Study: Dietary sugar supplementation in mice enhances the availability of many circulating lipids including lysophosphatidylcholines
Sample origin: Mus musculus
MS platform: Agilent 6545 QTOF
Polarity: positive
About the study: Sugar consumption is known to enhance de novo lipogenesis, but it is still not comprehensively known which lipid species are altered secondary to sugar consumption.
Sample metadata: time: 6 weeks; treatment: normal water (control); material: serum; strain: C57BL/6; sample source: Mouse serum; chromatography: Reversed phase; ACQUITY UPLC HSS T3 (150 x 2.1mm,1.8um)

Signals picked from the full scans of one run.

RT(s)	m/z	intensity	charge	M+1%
108	250.2	5.5e2	-	-
109	451.2	1.5e3	1	24
109	389.6	6.6e2	-	-
109	315.2	4.0e2	-	-
109	243.2	3.9e2	-	-
110	538.3	4.7e2	-	-
110	240.2	4.3e2	-	-
110	716.4	3.6e2	-	-
111	584.4	7.9e2	-	-
111	221.2	4.9e2	-	-
111	250.2	1.0e3	-	-
111	588.8	4.1e2	-	-
111	257.2	4.0e2	-	-
111	848.5	3.7e2	-	-
111	212.2	3.1e2	-	-
112	550.9	1.7e3	-	-
112	389.3	1.3e3	-	-
112	274.2	7.3e2	-	-
112	279.2	4.6e2	-	-
112	239.2	1.1e3	-	-
112	211.2	1.0e3	-	-
113	193.2	1.3e3	-	-
113	253.2	3.4e2	-	-
113	412.9	3.3e2	-	-
113	398.3	1.2e3	-	-
113	261.1	4.1e2	-	-
114	175.1	1.0e3	-	-
114	373.2	1.0e3	-	-
114	357.2	7.1e2	-	-
114	512.3	6.3e2	-	-
114	166.1	4.5e2	-	-
114	209.2	3.4e2	-	-
114	351.2	1.2e3	-	-
114	425.3	1.1e3	-	-
114	229.2	5.0e2	-	-
114	165.2	3.9e2	-	-
114	804.5	3.5e2	-	-
114	892.5	2.9e2	-	-
115	368.3	1.3e3	-	-
115	193.2	9.6e2	-	-
115	413.2	3.4e2	-	-
115	219.2	6.6e2	-	-
116	446.2	1.5e3	1	33
116	246.2	1.3e3	-	-
116	467.4	3.6e2	-	-
116	527.3	3.3e2	-	-
117	159.1	1.0e3	-	-
117	418.2	5.2e2	-	-
117	233.1	3.7e2	-	-
117	163.1	9.1e2	-	-
117	514.4	8.0e2	-	-
117	189.1	6.7e2	-	-
117	223.2	4.1e2	-	-
117	231.1	4.0e2	-	-
117	764.8	3.6e2	-	-
118	812.3	7.8e2	1	47
118	508.2	7.3e2	-	-
118	622.4	6.6e2	1	56
118	445.2	6.4e2	-	-
118	411.2	8.5e2	-	-
118	185.1	7.2e2	-	-
118	219.2	7.1e2	-	-
118	283.1	5.0e2	-	-
119	505.3	1.4e3	1	41
119	203.1	8.8e2	-	-
119	264.1	5.3e2	-	-
119	533.3	5.2e2	-	-
119	223.2	4.9e2	-	-
119	157.1	4.2e2	-	-
119	796.3	1.8e3	1	38
119	811.3	1.6e3	-	-
119	233.1	5.6e2	-	-
119	760.5	4.0e2	-	-
120	793.4	5.6e2	-	-
120	447.3	5.4e2	-	-
120	177.1	3.4e2	-	-
121	491.3	7.4e2	-	-
121	557.3	5.0e2	-	-
121	279.1	3.6e2	-	-
121	1342.7	2.8e2	-	-
122	203.1	7.9e2	-	-
122	557.9	3.6e2	-	-
122	579.4	3.4e2	-	-
122	686.4	3.3e2	-	-
122	327.2	6.5e2	-	-
122	245.2	4.2e2	-	-
123	535.8	3.6e2	-	-
123	579.9	3.3e2	-	-
123	748.8	1.3e3	-	-
123	513.3	5.6e2	-	-
123	409.3	5.5e2	-	-
123	876.5	5.2e2	-	-
123	848.5	4.0e2	-	-
123	390.9	2.8e2	-	-
124	309.1	1.0e3	-	-
124	456.3	8.6e2	1	37
124	251.1	3.5e2	-	-
124	880.8	3.0e2	-	-
124	920.6	4.9e2	-	-
124	469.3	4.6e2	-	-
